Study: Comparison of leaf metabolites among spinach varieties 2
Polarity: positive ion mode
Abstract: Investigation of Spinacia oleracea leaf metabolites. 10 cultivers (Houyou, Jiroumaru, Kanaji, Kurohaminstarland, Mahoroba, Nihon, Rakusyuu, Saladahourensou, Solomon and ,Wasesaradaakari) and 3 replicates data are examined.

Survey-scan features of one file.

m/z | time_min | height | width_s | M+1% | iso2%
691.054 | 18.19 | 6.0e4 | 9 | - | -
408.181 | 18.22 | 2.6e5 | 7 | 17 | -
614.273 | 18.22 | 5.8e4 | 8 | - | -
789.775 | 18.22 | 4.7e4 | 19 | - | -
552.848 | 18.22 | 4.7e4 | 9 | - | -
614.264 | 18.24 | 5.6e4 | 18 | - | -
691.042 | 18.24 | 5.3e4 | 30 | - | -
552.840 | 18.24 | 3.8e4 | 23 | - | -
614.256 | 18.27 | 4.6e4 | 24 | - | -
789.756 | 18.27 | 3.9e4 | 20 | - | -
235.181 | 18.29 | 1.1e5 | 28 | - | -
1048.381 | 18.37 | 1.3e5 | 8 | 204 | -
408.181 | 18.48 | 2.3e5 | 8 | 17 | -
235.181 | 18.59 | 9.6e4 | 7 | - | -
614.250 | 18.62 | 4.1e4 | 39 | - | -
406.165 | 18.64 | 1.2e5 | 33 | 19 | -
235.181 | 18.67 | 1.0e5 | 10 | - | -
614.857 | 18.81 | 4.9e4 | 10 | 59 | -
235.181 | 18.87 | 9.8e4 | 12 | - | -
1043.051 | 18.90 | 6.0e5 | 7 | 180 | -
691.030 | 18.90 | 5.2e4 | 39 | - | -
521.692 | 18.90 | 4.6e4 | 7 | - | -
235.181 | 18.99 | 1.2e5 | 16 | - | -
1127.305 | 18.99 | 1.1e5 | 7 | 51 | 19
374.145 | 19.02 | 4.9e4 | 7 | - | -
691.045 | 19.02 | 4.2e4 | 22 | - | -
1024.045 | 19.14 | 6.8e4 | 7 | 142 | -
491.176 | 19.23 | 4.4e4 | 9 | - | -
469.192 | 19.30 | 9.0e4 | 7 | - | -
691.048 | 19.39 | 4.3e4 | 21 | - | -
789.208 | 19.46 | 1.6e6 | 8 | 35 | 8
235.181 | 19.46 | 1.0e5 | 12 | - | -
394.604 | 19.46 | 4.9e4 | 8 | - | -
983.031 | 19.49 | 6.1e4 | 8 | - | -
982.364 | 19.49 | 5.6e4 | 8 | - | -
585.037 | 19.52 | 3.9e4 | 6 | - | -
461.166 | 19.55 | 1.4e5 | 10 | 21 | -
478.192 | 19.55 | 4.5e4 | 8 | - | -
235.181 | 19.58 | 1.3e5 | 51 | - | -
1000.369 | 19.58 | 7.4e4 | 8 | 120 | -
